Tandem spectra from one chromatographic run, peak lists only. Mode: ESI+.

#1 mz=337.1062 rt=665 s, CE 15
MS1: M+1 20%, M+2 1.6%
[115.0469, 263];[134.1690, 251];[158.1015, 343];[172.1129, 368];[180.1346, 325];[213.1588, 404];[253.1444, 276];[298.1811, 508]
[321.2613, 999];[337.1103, 680]

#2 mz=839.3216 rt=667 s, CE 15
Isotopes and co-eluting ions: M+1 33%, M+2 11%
[157.1122, 11];[569.2418, 15];[632.3962, 11];[638.9995, 11];[716.2376, 13];[727.2570, 11];[823.5643, 14];[834.3809, 14]
[836.5613, 11];[839.3224, 999]

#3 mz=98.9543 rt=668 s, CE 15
[90.1981, 999]

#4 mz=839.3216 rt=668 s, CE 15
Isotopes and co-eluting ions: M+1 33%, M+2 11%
[379.8494, 7];[438.1559, 8];[533.1994, 8];[616.4230, 6];[650.6227, 7];[734.2285, 7];[767.2847, 8];[768.3032, 6]
[820.2514, 8];[839.3221, 999]

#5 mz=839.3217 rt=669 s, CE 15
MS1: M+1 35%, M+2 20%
[419.6638, 7];[435.2144, 8];[480.1607, 6];[515.9082, 9];[523.0878, 9];[628.3798, 18];[646.1971, 10];[702.2126, 8]
[797.2324, 8];[839.3209, 999]

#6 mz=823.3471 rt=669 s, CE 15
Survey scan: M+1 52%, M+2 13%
[113.0543, 21];[324.0527, 14];[679.2953, 35];[680.3036, 14];[711.2874, 30];[751.3203, 146];[752.3213, 45];[752.3351, 25]
[753.3267, 23];[823.3457, 999]

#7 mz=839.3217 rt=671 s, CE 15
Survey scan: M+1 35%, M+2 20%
[372.4604, 8];[380.1230, 15];[438.5197, 8];[627.7956, 8];[652.3915, 10];[683.4890, 15];[715.5742, 6];[753.4892, 6]
[820.5275, 8];[839.3225, 999]

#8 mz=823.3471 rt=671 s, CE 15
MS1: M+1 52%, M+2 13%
[113.0537, 27];[537.3714, 18];[679.2971, 72];[680.3023, 30];[743.0809, 13];[751.3100, 43];[751.3273, 90];[752.3174, 87]
[791.4954, 14];[823.3452, 999]

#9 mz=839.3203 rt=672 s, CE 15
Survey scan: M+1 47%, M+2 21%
[180.1703, 17];[267.9857, 12];[416.0645, 12];[510.7221, 13];[526.2171, 13];[611.1899, 14];[629.2861, 13];[633.6113, 25]
[816.9659, 15];[839.3229, 999]

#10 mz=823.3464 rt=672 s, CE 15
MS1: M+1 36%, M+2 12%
[336.2566, 28];[599.2415, 23];[601.4480, 14];[679.2895, 39];[711.2815, 26];[711.3016, 18];[751.3228, 130];[752.3237, 102]
[776.8260, 14];[823.3487, 999]

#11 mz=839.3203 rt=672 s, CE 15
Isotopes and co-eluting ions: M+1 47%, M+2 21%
[518.5706, 27];[633.9827, 21];[708.5519, 20];[728.2499, 19];[767.2902, 15];[767.3141, 16];[771.8203, 30];[792.1416, 21]
[793.9965, 16];[839.3193, 999]

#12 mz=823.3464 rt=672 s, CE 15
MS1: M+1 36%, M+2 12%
[485.4630, 17];[618.4630, 28];[679.2867, 33];[711.2870, 29];[718.2158, 19];[732.3469, 19];[751.3188, 186];[752.3256, 48]
[753.3186, 18];[823.3477, 999]

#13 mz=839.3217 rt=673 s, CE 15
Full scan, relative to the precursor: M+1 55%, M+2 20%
[262.7872, 17];[308.7138, 36];[329.3173, 32];[401.9702, 26];[481.5558, 17];[617.5168, 19];[622.9912, 25];[666.1294, 24]
[702.3637, 23];[839.3224, 999]

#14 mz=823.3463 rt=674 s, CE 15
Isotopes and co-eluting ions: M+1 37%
[113.0515, 26];[113.0547, 29];[206.9812, 46];[593.9785, 23];[679.2856, 32];[751.3153, 26];[751.3311, 43];[752.3254, 40]
[777.5208, 41];[823.3491, 999]

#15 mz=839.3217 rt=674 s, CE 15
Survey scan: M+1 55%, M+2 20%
[296.2015, 20];[334.1069, 20];[530.5215, 19];[627.3058, 20];[671.9697, 20];[737.2818, 16];[762.2972, 13];[804.4260, 18]
[826.0423, 13];[839.3224, 999]

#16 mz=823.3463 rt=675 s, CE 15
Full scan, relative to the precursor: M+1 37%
[394.7843, 54];[516.2794, 64];[553.2034, 62];[639.2648, 63];[679.2817, 55];[679.2985, 57];[751.3212, 433];[752.3337, 93]
[801.6389, 81];[823.3428, 999]

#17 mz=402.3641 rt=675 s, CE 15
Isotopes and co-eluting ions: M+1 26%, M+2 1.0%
[283.2000, 22];[283.2628, 999];[284.2644, 145];[356.8223, 26];[402.3628, 171]

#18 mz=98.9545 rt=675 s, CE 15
[76.8243, 999]

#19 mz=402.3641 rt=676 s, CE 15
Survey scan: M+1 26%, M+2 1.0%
[153.1215, 33];[195.0268, 24];[283.2616, 999];[284.2647, 271];[285.2717, 48];[402.3676, 43]

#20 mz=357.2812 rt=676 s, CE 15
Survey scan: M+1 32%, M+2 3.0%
[93.0619, 309];[107.0780, 342];[109.0940, 364];[119.0785, 419];[121.0941, 243];[133.0921, 357];[164.8666, 250];[201.1612, 232]
[325.2109, 232];[357.2799, 999]

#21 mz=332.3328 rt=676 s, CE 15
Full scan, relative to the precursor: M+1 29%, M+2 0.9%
[91.0469, 177];[119.0785, 107];[123.0848, 151];[200.8335, 120];[240.2650, 399];[240.2745, 102];[241.2685, 142];[249.8545, 200]
[269.9514, 120];[332.3342, 999]

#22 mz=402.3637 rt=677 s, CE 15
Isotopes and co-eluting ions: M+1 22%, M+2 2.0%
[77.9466, 28];[142.9042, 61];[213.9506, 24];[283.2613, 999];[284.2632, 203];[284.2693, 90];[285.2659, 27];[334.6902, 29]
[342.3159, 38];[402.3615, 115]

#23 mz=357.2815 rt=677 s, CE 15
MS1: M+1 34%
[74.9318, 336];[79.0471, 308];[105.0642, 999];[107.0784, 541];[119.0787, 334];[135.1093, 476];[179.0300, 294];[182.1145, 303]
[326.2199, 360];[357.2813, 495]

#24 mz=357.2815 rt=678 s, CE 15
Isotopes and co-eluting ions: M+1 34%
[105.0612, 446];[108.0823, 415];[119.0770, 382];[120.0826, 366];[147.1114, 388];[149.1253, 754];[175.1417, 360];[187.1438, 405]
[189.1586, 360];[357.2818, 999]

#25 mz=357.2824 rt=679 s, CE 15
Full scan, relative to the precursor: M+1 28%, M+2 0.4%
[62.0468, 500];[91.0464, 636];[95.0765, 419];[105.0648, 873];[162.1311, 473];[215.1755, 447];[226.0225, 535];[247.1677, 514]
[336.1124, 642];[357.2839, 999]

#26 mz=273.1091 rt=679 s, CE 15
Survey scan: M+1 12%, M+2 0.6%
[71.0739, 413];[96.0823, 543];[133.0782, 521];[177.1079, 500];[192.8690, 673];[209.1423, 695];[211.0479, 586];[213.0436, 456]
[239.0848, 825];[263.9596, 999]

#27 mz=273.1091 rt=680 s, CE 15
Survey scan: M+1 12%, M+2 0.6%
[69.0632, 999];[107.0783, 550];[139.0483, 489];[146.9722, 918];[152.0038, 489];[166.0716, 550];[190.0812, 469];[195.0211, 591]
[217.1951, 836];[245.1181, 489]

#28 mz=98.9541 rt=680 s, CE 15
[73.6200, 636];[73.8284, 999];[92.7099, 409]

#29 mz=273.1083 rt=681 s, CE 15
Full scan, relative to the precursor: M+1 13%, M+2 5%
[121.0845, 999];[131.0399, 547];[145.0994, 434];[154.0506, 565];[170.1499, 528];[175.1441, 565];[192.1655, 791];[194.1010, 471]
[195.0201, 678];[236.0094, 415]

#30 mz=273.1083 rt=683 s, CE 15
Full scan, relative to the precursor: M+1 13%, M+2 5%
[99.9605, 573];[128.9437, 542];[132.0592, 491];[133.0583, 711];[148.0852, 999];[148.0956, 576];[172.8584, 813];[176.1166, 931]
[185.0888, 610];[217.0652, 745]

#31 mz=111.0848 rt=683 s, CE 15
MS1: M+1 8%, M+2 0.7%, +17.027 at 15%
[56.9086, 363];[61.0799, 337];[65.0751, 195];[66.0880, 182];[74.9299, 801];[81.9315, 271];[91.0490, 467];[95.9500, 324]
[96.9124, 221];[111.0834, 999]

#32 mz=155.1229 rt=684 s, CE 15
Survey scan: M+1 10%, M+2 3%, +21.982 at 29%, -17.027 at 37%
[88.0107, 357];[96.0504, 410];[98.0639, 499];[109.0673, 714];[115.0436, 285];[131.0751, 410];[132.1091, 999];[140.1146, 375]
[142.0599, 285];[143.0665, 642]

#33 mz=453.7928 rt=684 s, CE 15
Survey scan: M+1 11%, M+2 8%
[138.9761, 609];[194.0517, 585];[210.9216, 658];[239.1307, 755];[262.2525, 999];[310.1459, 634];[359.1860, 707];[374.9998, 686]
[378.9037, 804];[451.3988, 853]

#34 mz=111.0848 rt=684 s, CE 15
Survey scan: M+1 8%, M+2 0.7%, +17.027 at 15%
[81.9323, 956];[84.9388, 999]

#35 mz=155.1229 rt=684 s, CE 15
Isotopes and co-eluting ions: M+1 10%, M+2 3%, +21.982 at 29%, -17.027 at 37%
[106.0468, 999];[113.9590, 523];[143.0669, 404];[155.1232, 500]

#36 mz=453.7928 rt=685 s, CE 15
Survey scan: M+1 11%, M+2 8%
[112.0677, 840];[175.0215, 999];[202.0696, 545];[206.1037, 931];[226.2102, 568];[240.0909, 818];[316.9353, 545];[324.3361, 885]
[375.0043, 568];[392.2512, 885]

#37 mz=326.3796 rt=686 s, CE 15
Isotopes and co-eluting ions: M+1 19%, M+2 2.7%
[137.0548, 49];[152.0564, 160];[186.2171, 136];[205.1425, 105];[226.2128, 54];[229.1898, 53];[240.9862, 128];[251.0390, 62]
[260.2050, 74];[326.3806, 999]

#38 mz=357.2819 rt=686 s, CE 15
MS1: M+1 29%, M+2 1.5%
[111.1106, 571];[121.0953, 649];[142.0817, 519];[175.1402, 765];[199.1747, 869];[215.0678, 700];[221.1508, 895];[288.0888, 791]
[325.2184, 779];[357.2803, 999]

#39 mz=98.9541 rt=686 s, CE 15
[90.0600, 999]

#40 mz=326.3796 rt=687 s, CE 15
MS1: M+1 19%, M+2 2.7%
[152.0556, 107];[153.0612, 72];[168.0517, 49];[186.2184, 138];[215.0210, 44];[225.1607, 38];[229.0951, 43];[244.0797, 40]
[251.0417, 75];[326.3788, 999]

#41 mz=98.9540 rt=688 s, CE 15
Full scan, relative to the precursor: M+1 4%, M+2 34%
[62.2234, 999]

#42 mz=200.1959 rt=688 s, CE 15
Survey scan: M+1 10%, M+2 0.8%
[91.9357, 127];[102.0837, 186];[142.0565, 127];[160.0761, 169];[170.1043, 498];[175.1007, 278];[200.1976, 999]

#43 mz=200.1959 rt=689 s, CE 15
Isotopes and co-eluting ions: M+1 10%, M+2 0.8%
[70.0585, 695];[73.9461, 999];[80.0501, 450];[105.0247, 724];[112.9606, 475];[131.0791, 924];[143.0631, 599];[157.0931, 492]
[175.0660, 425];[200.1924, 924]

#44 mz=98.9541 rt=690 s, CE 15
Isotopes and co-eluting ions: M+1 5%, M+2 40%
[82.5529, 999]

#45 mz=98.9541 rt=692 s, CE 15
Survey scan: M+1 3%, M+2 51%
[82.6304, 888];[95.8012, 999]

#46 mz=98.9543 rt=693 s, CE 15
[76.1025, 999]

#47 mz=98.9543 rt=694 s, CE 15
[55.8354, 523];[88.5164, 999]

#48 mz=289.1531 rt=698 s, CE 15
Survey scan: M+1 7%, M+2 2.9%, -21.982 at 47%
[105.0676, 729];[120.0633, 702];[121.0953, 725];[135.0738, 537];[151.0205, 594];[153.0674, 537];[165.0623, 513];[167.0300, 891]
[193.9253, 999];[249.1263, 621]

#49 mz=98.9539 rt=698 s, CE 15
[56.3560, 999];[56.4413, 394]

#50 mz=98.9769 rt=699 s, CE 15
[84.5930, 504];[94.4019, 999]

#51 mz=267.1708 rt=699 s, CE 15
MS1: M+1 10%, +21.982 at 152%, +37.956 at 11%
[98.9769, 999];[181.0977, 70];[184.0277, 205];[197.0348, 130];[211.1854, 79];[213.0333, 119];[239.0498, 66];[241.0641, 241]
[242.0634, 99];[253.0658, 138]

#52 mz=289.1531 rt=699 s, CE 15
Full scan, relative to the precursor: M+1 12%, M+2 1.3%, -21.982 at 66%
[116.8888, 359];[117.0121, 687];[119.0761, 515];[147.0780, 999];[153.0191, 484];[178.9276, 484];[210.0394, 718];[237.0934, 531]
[245.0241, 390];[277.1984, 515]

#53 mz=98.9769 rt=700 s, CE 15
[56.6534, 542];[80.9669, 999]

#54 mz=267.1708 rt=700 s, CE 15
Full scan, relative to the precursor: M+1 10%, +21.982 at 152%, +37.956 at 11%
[80.9668, 114];[98.9766, 999];[193.0614, 201];[197.0403, 194];[213.0313, 189];[224.1103, 102];[225.0351, 191];[226.0406, 184]
[241.0659, 536];[251.1415, 155]

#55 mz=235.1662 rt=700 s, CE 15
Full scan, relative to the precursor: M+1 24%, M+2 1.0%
[91.9777, 111];[110.8878, 126];[113.0686, 141];[150.0693, 130];[151.0487, 126];[172.1076, 174];[179.1012, 999];[180.1061, 359]
[201.1930, 111];[235.1658, 999]

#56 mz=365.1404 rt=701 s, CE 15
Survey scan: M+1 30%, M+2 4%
[91.0479, 105];[152.9921, 126];[175.1043, 178];[176.8724, 82];[197.0724, 162];[311.1059, 96];[325.1516, 146];[327.0800, 103]
[359.6626, 78];[365.1439, 999]

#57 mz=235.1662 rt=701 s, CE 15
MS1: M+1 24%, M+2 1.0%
[119.0456, 173];[131.0751, 88];[139.1055, 128];[163.0678, 155];[175.1013, 121];[179.1029, 999];[190.0746, 103];[191.1398, 100]
[219.1289, 118];[235.1637, 490]

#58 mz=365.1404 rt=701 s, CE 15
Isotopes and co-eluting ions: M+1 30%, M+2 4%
[93.0624, 266];[182.0493, 232];[184.9446, 194];[196.0736, 387];[243.1718, 216];[305.0372, 459];[307.1323, 188];[328.0428, 288]
[365.1358, 999];[365.1450, 501]

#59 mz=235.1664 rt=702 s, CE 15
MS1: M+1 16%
[89.0944, 373];[124.9327, 320];[129.0385, 198];[140.0988, 231];[152.0401, 254];[157.8199, 162];[159.8804, 175];[179.1008, 831]
[195.0242, 185];[235.1662, 999]

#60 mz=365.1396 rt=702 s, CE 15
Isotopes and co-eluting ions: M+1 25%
[119.0754, 65];[138.1211, 61];[145.0941, 119];[156.9748, 69];[177.8913, 80];[246.1236, 89];[310.0584, 98];[324.1000, 74]
[324.3282, 67];[365.1385, 999]

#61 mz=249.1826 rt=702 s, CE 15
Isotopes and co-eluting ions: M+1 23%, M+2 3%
[79.0491, 113];[117.0647, 169];[118.0346, 132];[133.0539, 302];[133.0591, 443];[145.0594, 209];[150.0954, 95];[161.0908, 999]
[162.0912, 105];[233.1808, 111]

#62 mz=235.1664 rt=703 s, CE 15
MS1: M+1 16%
[79.0472, 169];[91.0479, 285];[104.0530, 222];[131.0224, 155];[142.0719, 183];[151.0511, 227];[173.0685, 314];[179.1034, 719]
[209.0397, 183];[235.1680, 999]

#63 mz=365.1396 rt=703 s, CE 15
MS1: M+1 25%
[112.9812, 154];[136.1121, 209];[171.0050, 118];[199.0217, 138];[219.9029, 177];[234.1864, 102];[266.1585, 102];[273.0441, 173]
[308.2905, 102];[365.1434, 999]

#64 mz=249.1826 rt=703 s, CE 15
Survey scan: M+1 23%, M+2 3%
[90.0384, 223];[105.0633, 241];[115.0480, 213];[117.0618, 270];[133.0577, 999];[146.0972, 325];[161.0903, 941];[193.1157, 188]
[217.1195, 245];[224.0906, 159]

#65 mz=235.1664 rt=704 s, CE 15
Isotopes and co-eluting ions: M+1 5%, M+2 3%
[109.0565, 344];[133.0973, 354];[134.9864, 293];[149.0674, 404];[179.1044, 678];[194.0472, 698];[195.0269, 374];[213.0732, 546]
[219.7603, 323];[235.1687, 999]

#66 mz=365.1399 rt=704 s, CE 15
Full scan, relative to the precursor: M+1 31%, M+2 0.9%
[97.0946, 256];[135.1073, 182];[136.1122, 250];[198.0149, 197];[207.1290, 227];[234.1878, 401];[237.0541, 477];[328.1805, 235]
[354.8844, 507];[365.1360, 999]

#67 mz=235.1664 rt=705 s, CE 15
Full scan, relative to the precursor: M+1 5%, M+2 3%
[91.0469, 749];[97.0105, 500];[97.9450, 562];[109.0431, 708];[111.0726, 621];[125.0509, 999];[128.0522, 520];[133.0942, 812]
[154.0715, 500];[156.9616, 479]

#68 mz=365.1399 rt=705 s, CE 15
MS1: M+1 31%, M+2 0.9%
[117.0621, 155];[161.1265, 139];[185.0190, 433];[234.0643, 374];[253.0663, 294];[307.2706, 214];[311.2026, 144];[311.2267, 155]
[317.8815, 166];[365.1386, 999]

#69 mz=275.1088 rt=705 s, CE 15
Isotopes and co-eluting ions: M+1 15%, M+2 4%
[83.0796, 44];[94.9968, 57];[105.0635, 178];[154.0703, 47];[163.0908, 42];[171.0299, 47];[195.9073, 40];[201.0410, 999]
[239.9372, 53];[275.1063, 52]

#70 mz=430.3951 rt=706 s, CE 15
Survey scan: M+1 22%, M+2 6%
[133.8467, 22];[235.1658, 29];[311.2945, 999];[312.2975, 194];[313.3007, 24];[430.3960, 236]

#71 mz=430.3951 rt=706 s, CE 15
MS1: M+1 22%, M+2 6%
[77.0348, 29];[311.2953, 999];[312.2984, 218];[313.3022, 20];[430.3981, 141]

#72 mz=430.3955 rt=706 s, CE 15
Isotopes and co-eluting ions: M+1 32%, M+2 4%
[154.0453, 33];[181.1972, 30];[227.1714, 31];[301.9898, 34];[311.2951, 999];[312.2914, 70];[312.3002, 163];[399.2113, 40]
[418.3095, 28];[430.3953, 265]

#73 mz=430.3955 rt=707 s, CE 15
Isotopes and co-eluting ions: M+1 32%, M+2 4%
[57.0622, 22];[151.1479, 41];[230.1212, 25];[311.0995, 32];[311.2953, 999];[312.2909, 29];[312.2998, 167];[314.2915, 22]
[430.3933, 174]

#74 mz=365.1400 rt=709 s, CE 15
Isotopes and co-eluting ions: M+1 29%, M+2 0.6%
[85.8861, 188];[107.0790, 206];[154.0588, 194];[166.0733, 164];[171.9579, 233];[279.1013, 143];[305.0344, 161];[334.6743, 194]
[352.7815, 260];[365.1413, 999]

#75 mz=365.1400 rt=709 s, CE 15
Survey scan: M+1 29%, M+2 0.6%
[98.9664, 38];[203.1742, 42];[210.1219, 39];[253.0998, 48];[255.0398, 45];[279.1561, 51];[282.9044, 42];[312.9827, 51]
[326.2088, 37];[365.1393, 999]

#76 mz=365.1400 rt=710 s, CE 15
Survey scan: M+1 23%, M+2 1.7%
[168.0552, 61];[198.0978, 44];[199.7994, 52];[214.0191, 57];[236.2313, 47];[263.1793, 71];[266.9821, 45];[316.0746, 42]
[354.7982, 51];[365.1386, 999]

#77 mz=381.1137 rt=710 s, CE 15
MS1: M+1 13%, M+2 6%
[151.0676, 436];[179.0278, 999];[266.8706, 559];[300.1138, 368];[307.1366, 463];[309.8930, 422];[312.2619, 518];[338.3519, 899]
[340.9996, 381];[376.8985, 545]

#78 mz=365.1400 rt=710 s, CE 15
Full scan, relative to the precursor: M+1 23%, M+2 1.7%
[114.0968, 30];[153.0161, 22];[181.0713, 23];[199.1048, 26];[222.8394, 24];[263.1781, 38];[280.2124, 24];[282.1147, 39]
[352.2921, 24];[365.1402, 999]

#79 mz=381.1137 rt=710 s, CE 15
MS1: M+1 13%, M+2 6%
[107.0757, 561];[133.0896, 771];[147.0760, 438];[148.1036, 403];[168.0240, 421];[194.1226, 860];[255.0673, 999];[255.1376, 421]
[314.0959, 403];[366.2542, 491]

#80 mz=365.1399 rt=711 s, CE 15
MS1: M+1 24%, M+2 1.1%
[132.8652, 47];[183.1670, 37];[211.1084, 47];[228.9692, 49];[244.7899, 39];[279.2596, 38];[285.9025, 68];[342.2660, 40]
[344.9356, 40];[365.1397, 999]

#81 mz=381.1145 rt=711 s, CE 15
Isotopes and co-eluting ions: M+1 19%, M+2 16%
[112.0815, 999];[139.0476, 516];[172.8550, 660];[192.1407, 854];[280.8348, 580];[326.8722, 532];[341.9617, 580];[355.6504, 580]
[367.0347, 596];[376.8732, 516]

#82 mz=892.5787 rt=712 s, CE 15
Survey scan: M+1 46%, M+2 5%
[121.0604, 92];[131.0781, 121];[225.1235, 128];[373.2214, 140];[875.5432, 120];[875.5588, 119];[876.5360, 122];[876.5589, 97]
[877.5532, 104];[892.5786, 999]

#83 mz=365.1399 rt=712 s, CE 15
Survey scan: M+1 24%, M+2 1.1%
[141.0070, 37];[171.8604, 23];[179.9607, 19];[233.2291, 16];[234.1438, 19];[274.0468, 17];[295.1701, 39];[299.0658, 31]
[328.0400, 20];[365.1394, 999]

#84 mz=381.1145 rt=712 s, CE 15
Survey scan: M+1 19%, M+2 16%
[132.0527, 440];[153.0638, 677];[164.9949, 559];[167.0000, 524];[179.1064, 847];[181.0214, 372];[191.1398, 999];[238.0842, 508]
[282.8304, 390];[320.1704, 525]

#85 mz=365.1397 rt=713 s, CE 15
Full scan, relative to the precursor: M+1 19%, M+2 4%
[76.0610, 33];[127.9439, 62];[146.1513, 34];[177.9059, 41];[258.8092, 47];[259.9075, 38];[263.1328, 53];[336.8042, 36]
[352.0901, 38];[365.1391, 999]

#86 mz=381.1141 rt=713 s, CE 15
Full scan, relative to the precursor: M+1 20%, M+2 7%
[91.9818, 906];[114.9716, 952];[124.0309, 860];[147.9925, 743];[153.0171, 604];[191.0795, 627];[287.7752, 674];[297.8159, 650]
[376.0208, 999];[381.1189, 747]

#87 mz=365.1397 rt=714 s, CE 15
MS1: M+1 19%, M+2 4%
[119.0785, 22];[148.9554, 23];[183.8999, 25];[235.1189, 25];[238.0707, 26];[261.9942, 39];[298.3441, 38];[311.3028, 28]
[359.0553, 34];[365.1391, 999]

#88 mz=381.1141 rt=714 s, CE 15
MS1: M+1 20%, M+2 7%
[151.0542, 428];[163.0728, 365];[163.1039, 634];[179.0272, 947];[180.1018, 999];[191.8234, 331];[213.0405, 571];[256.0612, 301]
[300.1648, 380];[322.2408, 301]

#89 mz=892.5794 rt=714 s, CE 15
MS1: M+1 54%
[89.0508, 168];[128.0562, 107];[225.0473, 105];[225.1194, 120];[225.1260, 122];[253.1602, 134];[373.2180, 148];[875.5419, 307]
[876.5770, 149];[892.5853, 999]

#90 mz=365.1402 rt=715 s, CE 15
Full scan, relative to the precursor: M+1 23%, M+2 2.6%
[96.0785, 39];[112.9540, 60];[152.1835, 57];[203.8774, 58];[243.0996, 40];[254.9174, 40];[326.3857, 49];[332.3100, 41]
[333.8682, 60];[365.1393, 999]

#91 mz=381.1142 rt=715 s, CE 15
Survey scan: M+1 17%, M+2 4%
[166.0123, 639];[179.1013, 759];[185.1922, 699];[195.0244, 659];[204.0804, 639];[234.0978, 819];[271.1437, 819];[281.9205, 859]
[340.1959, 999];[381.1149, 899]

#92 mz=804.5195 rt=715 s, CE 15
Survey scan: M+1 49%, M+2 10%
[89.0517, 95];[105.0627, 155];[177.1051, 82];[225.1193, 116];[225.1285, 97];[226.1273, 82];[269.1544, 121];[373.2155, 98]
[787.4838, 306];[804.5215, 999]

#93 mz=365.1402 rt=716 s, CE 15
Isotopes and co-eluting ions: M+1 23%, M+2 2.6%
[105.0255, 24];[105.0293, 18];[135.0722, 28];[163.1053, 23];[202.0221, 31];[227.1789, 27];[243.0968, 72];[248.1165, 34]
[321.7243, 23];[365.1382, 999]

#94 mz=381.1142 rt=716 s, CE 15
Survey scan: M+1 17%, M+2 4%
[127.9814, 539];[141.0159, 999];[161.0515, 559];[172.0455, 519];[179.0257, 599];[194.1222, 663];[222.0681, 819];[236.9484, 500]
[254.0980, 519];[316.2665, 579]

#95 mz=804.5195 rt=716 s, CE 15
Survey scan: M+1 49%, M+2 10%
[89.0519, 237];[105.0631, 119];[129.0622, 99];[225.1227, 373];[343.0608, 91];[683.4242, 145];[787.4953, 370];[788.4956, 121]
[804.5125, 485];[804.5262, 999]

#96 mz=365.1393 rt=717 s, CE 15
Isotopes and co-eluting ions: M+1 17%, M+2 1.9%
[60.9287, 120];[86.9898, 172];[148.0566, 147];[174.1013, 135];[180.1577, 139];[199.1159, 118];[253.0632, 137];[290.1985, 160]
[339.9734, 120];[365.1391, 999]

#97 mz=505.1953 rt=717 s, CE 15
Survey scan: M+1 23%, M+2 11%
[91.0472, 87];[167.0934, 120];[170.1984, 87];[250.7936, 122];[254.0803, 84];[339.2769, 91];[411.0197, 101];[460.8424, 82]
[473.9262, 103];[505.1961, 999]

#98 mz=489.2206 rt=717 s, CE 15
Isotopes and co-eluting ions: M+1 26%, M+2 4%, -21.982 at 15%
[191.1733, 14];[225.1105, 26];[328.0211, 28];[379.2010, 21];[383.1533, 19];[389.2227, 18];[401.3947, 16];[455.2988, 13]
[472.3212, 14];[489.2197, 999]

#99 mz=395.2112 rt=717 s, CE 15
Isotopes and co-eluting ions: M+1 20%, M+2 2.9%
[81.0614, 630];[98.9764, 539];[124.9914, 308];[182.1126, 455];[225.1033, 265];[225.1083, 999];[226.1156, 539];[271.7938, 357]
[293.1202, 301];[380.2295, 336]

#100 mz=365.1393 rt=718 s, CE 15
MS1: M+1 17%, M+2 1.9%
[93.0609, 145];[170.9883, 114];[205.8320, 74];[209.1250, 74];[216.1755, 105];[226.8543, 74];[242.7543, 111];[289.1561, 114]
[345.4148, 85];[365.1404, 999]

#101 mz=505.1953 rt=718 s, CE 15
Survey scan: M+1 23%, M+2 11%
[149.0889, 93];[193.0179, 91];[193.8346, 52];[265.2737, 65];[285.1733, 54];[351.2007, 52];[369.1160, 52];[396.1844, 84]
[409.1877, 54];[505.1938, 999]

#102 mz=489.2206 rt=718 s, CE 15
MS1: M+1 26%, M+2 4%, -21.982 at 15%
[117.9482, 11];[225.1030, 24];[297.0107, 20];[317.7997, 12];[361.7610, 29];[369.4228, 14];[376.0250, 14];[395.2168, 13]
[402.0958, 38];[489.2193, 999]

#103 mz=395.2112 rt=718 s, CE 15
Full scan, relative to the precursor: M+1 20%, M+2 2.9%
[81.0620, 470];[98.0907, 324];[98.9773, 443];[123.1162, 318];[143.0049, 357];[179.0277, 310];[199.0705, 999];[225.1086, 866]
[225.1161, 665];[299.1586, 748]

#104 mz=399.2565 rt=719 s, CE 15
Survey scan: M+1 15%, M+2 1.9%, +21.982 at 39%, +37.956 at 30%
[55.0462, 322];[83.0799, 480];[94.9666, 428];[98.9771, 980];[143.0033, 434];[259.1215, 349];[269.8460, 368];[299.1595, 999]
[311.2962, 871];[362.2227, 388]

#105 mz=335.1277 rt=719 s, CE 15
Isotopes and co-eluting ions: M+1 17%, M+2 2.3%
[79.0472, 60];[91.0474, 176];[121.0953, 48];[193.0635, 56];[225.1293, 42];[272.3075, 118];[282.9509, 40];[307.2048, 42]
[324.9419, 46];[335.1267, 999]

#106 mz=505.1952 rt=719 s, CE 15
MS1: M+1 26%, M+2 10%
[201.0588, 42];[204.0388, 36];[224.0647, 36];[273.7457, 48];[320.2550, 54];[360.8464, 71];[484.1301, 51];[484.7511, 86]
[486.2884, 80];[505.1939, 999]

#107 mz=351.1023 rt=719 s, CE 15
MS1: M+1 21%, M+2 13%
[88.0204, 897];[105.0266, 589];[189.1096, 435];[207.2455, 563];[209.8683, 487];[237.8378, 999];[253.0728, 819];[255.0465, 794]
[281.8614, 973];[309.1241, 692]

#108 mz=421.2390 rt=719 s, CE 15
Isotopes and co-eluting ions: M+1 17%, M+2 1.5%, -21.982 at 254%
[146.9731, 54];[157.2048, 26];[210.9445, 34];[221.0472, 29];[221.0542, 67];[321.1411, 52];[321.1490, 128];[340.9341, 43]
[351.2138, 34];[421.2395, 999]

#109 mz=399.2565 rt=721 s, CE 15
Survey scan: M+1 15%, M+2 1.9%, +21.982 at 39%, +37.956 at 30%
[83.0784, 999];[101.0880, 623];[121.0572, 531];[186.8907, 458];[195.0269, 520];[201.1116, 520];[242.1621, 458];[299.1601, 780]
[311.2962, 921];[333.1694, 593]

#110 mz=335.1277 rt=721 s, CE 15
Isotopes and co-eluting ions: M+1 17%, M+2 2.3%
[172.0827, 45];[185.9759, 56];[209.0461, 64];[234.9863, 53];[235.1411, 53];[247.0849, 46];[279.0573, 49];[296.0233, 49]
[335.1248, 999];[335.1306, 588]

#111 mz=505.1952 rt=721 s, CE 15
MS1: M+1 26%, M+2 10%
[133.0592, 306];[186.7981, 235];[243.9543, 405];[248.8915, 257];[329.7433, 227];[339.1964, 227];[363.2172, 345];[394.8598, 266]
[418.3428, 700];[505.1914, 999]

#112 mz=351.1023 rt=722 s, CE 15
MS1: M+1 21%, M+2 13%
[117.0503, 476];[125.9099, 440];[164.8658, 599];[184.8564, 559];[191.0154, 779];[200.0831, 400];[210.8703, 440];[221.9544, 400]
[228.7941, 599];[295.2451, 999]

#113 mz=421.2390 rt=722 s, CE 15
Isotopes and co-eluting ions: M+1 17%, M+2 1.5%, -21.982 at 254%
[151.8880, 55];[183.1095, 58];[184.9029, 55];[195.9930, 55];[238.0988, 123];[271.0709, 53];[312.0589, 51];[321.1415, 130]
[341.1882, 51];[421.2423, 999]

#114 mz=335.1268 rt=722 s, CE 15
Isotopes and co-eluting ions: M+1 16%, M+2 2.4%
[82.9745, 180];[136.8936, 113];[199.0679, 130];[250.1466, 96];[258.7464, 126];[278.0998, 103];[303.7495, 103];[305.9559, 115]
[309.2163, 109];[335.1259, 999]

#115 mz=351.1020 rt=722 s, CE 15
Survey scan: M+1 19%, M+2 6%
[111.0356, 792];[148.0762, 655];[177.1363, 637];[215.1486, 603];[222.7896, 740];[223.0482, 586];[234.2042, 672];[247.7630, 637]
[252.8764, 930];[260.1508, 999]

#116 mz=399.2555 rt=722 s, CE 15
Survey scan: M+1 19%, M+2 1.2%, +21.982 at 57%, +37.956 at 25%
[121.0563, 391];[137.9698, 433];[148.9633, 475];[228.8404, 333];[233.1849, 508];[234.1545, 350];[285.1809, 325];[296.2937, 375]
[311.2977, 999];[311.7861, 300]

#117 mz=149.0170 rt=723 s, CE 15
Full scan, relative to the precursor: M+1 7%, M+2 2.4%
[65.0307, 999];[69.0359, 794];[93.0602, 567];[95.0546, 431];[105.0270, 613];[110.0913, 545];[121.0210, 613];[126.0958, 610]
[133.0713, 954];[149.0152, 827]

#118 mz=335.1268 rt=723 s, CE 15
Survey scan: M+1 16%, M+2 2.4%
[91.0468, 134];[93.0623, 82];[128.0570, 58];[134.0519, 58];[190.1306, 64];[196.9472, 70];[222.7936, 105];[250.1572, 58]
[256.2590, 58];[335.1266, 999]

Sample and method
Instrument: Waters SYNAPT G2-S
